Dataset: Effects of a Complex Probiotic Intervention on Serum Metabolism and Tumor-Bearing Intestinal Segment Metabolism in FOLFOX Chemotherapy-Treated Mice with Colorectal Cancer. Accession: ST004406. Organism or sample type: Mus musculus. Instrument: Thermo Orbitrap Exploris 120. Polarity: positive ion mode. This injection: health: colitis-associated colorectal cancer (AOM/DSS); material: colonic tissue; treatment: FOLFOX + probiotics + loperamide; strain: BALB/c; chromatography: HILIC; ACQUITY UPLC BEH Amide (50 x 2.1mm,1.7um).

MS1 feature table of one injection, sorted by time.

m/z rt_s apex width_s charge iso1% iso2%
276.168 269 4.1e5 7 2 31 -
379.936 269 2.2e5 11 - - -
233.149 269 1.5e6 3 - - -
426.246 269 3.6e5 7 1 26 -
543.075 269 3.2e5 5 - - -
517.742 269 3.1e5 3 - - -
424.102 269 2.9e5 3 - - -
338.076 270 2.2e6 4 1 8 -
424.065 270 1.6e6 5 1 8 -
164.008 270 1.5e6 7 - - -
417.733 270 1.0e6 4 2 46 -
220.003 270 4.6e5 7 - - -
446.047 270 4.1e5 5 - - -
565.084 270 3.5e5 5 - - -
301.187 270 2.6e5 7 - - -
305.027 271 1.4e6 5 1 5 -
302.164 271 1.1e6 3 2 27 -
179.982 271 4.1e5 6 - - -
488.258 271 3.8e5 6 1 25 21
406.146 271 3.4e5 3 - - -
422.979 271 2.7e5 5 - - -
498.254 271 2.2e5 5 2 51 -
304.161 271 3.3e5 5 - - -
299.970 271 3.0e5 9 - - -
375.098 271 2.6e5 6 - - -
605.310 272 2.2e6 4 2 62 -
350.067 272 1.6e6 7 1 10 -
410.725 272 3.9e5 5 2 38 -
174.112 272 3.5e5 9 - - -
1044.510 272 3.1e5 3 - - -
368.077 272 2.6e5 7 - - -
1019.120 272 2.6e5 4 - - -
708.257 272 2.4e5 4 - - -
556.138 273 1.6e6 4 1 21 9
478.920 273 4.2e5 3 3 81 -
1019.263 273 2.4e5 3 - - -
841.416 273 2.3e5 4 - - -
754.178 273 1.5e6 3 1 29 13
669.079 273 1.5e6 3 1 32 46
307.083 273 1.0e6 3 2 27 -
651.115 273 5.5e5 6 1 33 22
464.081 273 4.7e5 3 - - -
465.785 273 4.1e5 3 2 50 -
273.161 273 2.8e5 3 - - -
767.056 273 2.4e5 3 - - -
810.098 273 2.3e5 3 - - -
635.141 274 1.7e6 5 1 26 12
601.335 274 5.4e5 6 1 53 -
433.562 274 4.1e5 3 3 70 -
681.048 274 3.7e5 3 - - -
392.114 274 2.2e5 6 - - -
185.070 275 1.4e6 2 - - -
763.907 275 7.7e5 3 2 67 -
492.298 275 2.6e5 3 - - -
416.735 275 6.5e5 3 - - -
973.514 275 5.5e5 3 - - -
457.259 275 4.1e5 3 - - -
671.044 275 3.7e5 3 3 134 -
455.241 275 3.0e5 2 - - -
98.985 275 2.8e5 3 - - -
234.087 275 2.4e5 3 - - -
1074.465 276 1.0e6 3 - - -
1079.472 276 8.3e5 3 3 145 -
1073.796 276 6.5e5 3 - - -
288.148 276 3.2e5 3 - - -
214.640 276 2.3e5 18 - - -
754.661 277 1.0e6 3 - - -
929.488 277 1.0e6 3 2 124 -
754.911 277 9.3e5 3 - - -
347.074 277 8.0e5 7 - - -
325.092 277 7.8e5 6 - - -
893.458 277 5.0e5 3 - - -
366.053 277 4.7e5 9 - - -
637.644 277 3.8e5 4 - - -
455.155 277 3.7e5 4 - - -
352.064 277 2.8e5 9 - - -
185.071 277 2.9e6 7 - - -
619.005 277 1.7e6 3 3 104 -
222.029 277 1.7e6 9 - - -
125.000 277 1.0e6 7 - - -
98.985 277 6.3e5 4 - - -
304.032 277 5.7e5 8 - - -
243.151 277 5.1e5 37 - - -
796.226 277 4.9e5 6 - - -
389.121 277 4.2e5 6 - - -
394.087 277 3.8e5 4 - - -
446.243 277 3.6e5 3 - - -
425.044 277 2.2e5 5 - - -
286.087 278 1.7e6 10 1 10 -
618.354 278 1.2e6 3 3 86 -
204.147 278 1.0e6 20 - - -
342.017 278 1.0e6 9 - - -
86.096 278 7.4e5 15 - - -
158.128 278 6.3e5 18 - - -
440.243 278 5.4e5 4 - - -
363.999 278 3.1e5 9 - - -
521.969 278 2.6e5 6 - - -
198.088 278 2.5e5 11 - - -
421.983 278 2.2e5 9 - - -
1100.493 279 5.5e5 3 - - -
487.098 279 4.9e5 7 - - -
560.287 279 4.0e5 3 - - -
499.973 279 3.7e5 7 - - -
556.820 279 3.5e5 7 2 52 -
243.074 279 3.0e5 7 - - -
443.965 279 2.9e5 9 - - -
304.098 279 2.9e5 8 - - -
341.988 279 2.5e5 9 - - -
823.389 279 3.5e5 3 - - -
655.936 280 1.3e6 3 - - -
656.079 280 1.1e6 3 - - -
326.014 280 3.9e5 11 - - -
393.235 280 3.4e5 3 - - -
574.195 280 3.4e5 6 - - -
308.680 280 3.3e5 3 - - -
655.649 280 3.3e5 4 - - -
919.454 280 2.5e5 3 - - -
627.674 280 2.5e5 3 - - -
655.792 281 8.4e5 3 - - -
656.223 281 6.8e5 3 - - -
951.215 281 6.5e5 3 - - -
765.091 281 5.0e5 3 3 79 -
764.923 281 4.8e5 3 3 82 -
573.944 281 4.6e5 3 - - -
345.078 281 4.0e5 7 - - -
574.321 281 3.7e5 3 - - -
473.248 281 3.1e5 4 - - -
414.884 281 3.0e5 12 - - -
83.060 281 1.6e6 7 - - -
763.021 281 1.0e6 2 - - -
203.162 281 4.2e5 14 - - -
375.224 282 1.3e6 3 - - -
340.028 282 6.9e5 15 - - -
474.754 282 6.2e5 3 2 46 -
574.070 282 3.1e5 4 - - -
357.934 282 2.6e5 15 - - -
323.175 282 2.3e5 3 - - -
437.261 283 1.7e6 3 2 49 -
617.308 283 4.1e5 3 - - -
770.994 283 3.3e5 3 - - -
442.747 283 3.3e5 3 2 47 -
184.105 283 2.5e5 3 - - -
323.698 283 1.1e6 3 - - -
708.708 283 6.0e5 2 - - -
869.474 283 3.2e5 5 - - -
869.222 283 3.1e5 3 2 67 -
709.042 283 2.5e5 3 - - -
316.690 284 5.7e5 3 - - -
384.539 284 4.3e5 3 3 58 -
332.687 284 2.9e5 3 - - -
315.080 284 2.9e5 9 - - -
484.277 285 3.0e6 3 1 27 5
832.085 285 3.4e5 4 3 75 -
451.240 285 6.0e5 9 3 72 -
627.201 285 3.8e5 2 - - -
291.156 285 3.2e5 4 - - -
116.070 286 2.5e6 7 - - -
83.060 286 2.4e6 5 - - -
133.097 286 1.8e6 17 1 6 -
300.682 286 7.8e5 3 2 24 -
115.086 286 3.6e5 29 - - -
590.825 286 3.2e5 3 2 64 -
413.256 286 2.8e5 3 2 45 -
664.786 286 2.1e5 2 - - -
662.694 287 1.4e6 2 3 88 -
724.049 287 1.1e6 3 3 137 -
692.379 287 9.4e5 3 - - -
358.185 287 5.6e5 7 1 17 -
197.101 287 1.2e6 8 1 8 -
295.078 287 4.3e5 5 - - -
504.297 287 3.4e5 3 - - -
175.102 287 3.3e5 3 - - -
222.001 287 2.3e5 34 - - -
104.107 288 2.0e6 3 - - -
213.075 288 3.6e5 9 - - -
317.060 288 2.4e5 6 - - -
179.091 288 2.2e5 6 - - -
346.009 289 4.2e5 9 - - -
381.722 289 2.2e5 7 - - -
546.806 289 1.4e6 3 2 63 -
364.873 289 5.7e5 4 3 66 -
84.081 290 1.0e6 3 - - -
170.092 290 9.8e5 30 - - -
205.154 290 5.4e5 20 - - -
157.108 290 5.1e5 14 - - -
203.163 290 4.4e5 6 - - -
70.066 290 2.6e5 13 - - -
169.094 291 5.1e5 13 - - -
371.265 291 2.6e5 3 - - -
201.644 291 2.5e5 10 - - -
156.149 291 2.1e5 17 - - -
284.664 291 5.0e5 6 2 29 -
561.286 291 2.6e5 4 2 91 -
256.153 291 2.5e5 8 - - -
666.666 291 2.2e5 5 3 72 -
301.152 292 3.1e6 3 1 10 -
364.203 292 1.5e6 3 2 39 -
175.108 292 1.4e6 13 - - -
175.126 292 1.3e6 16 - - -
369.225 292 3.1e5 10 - - -
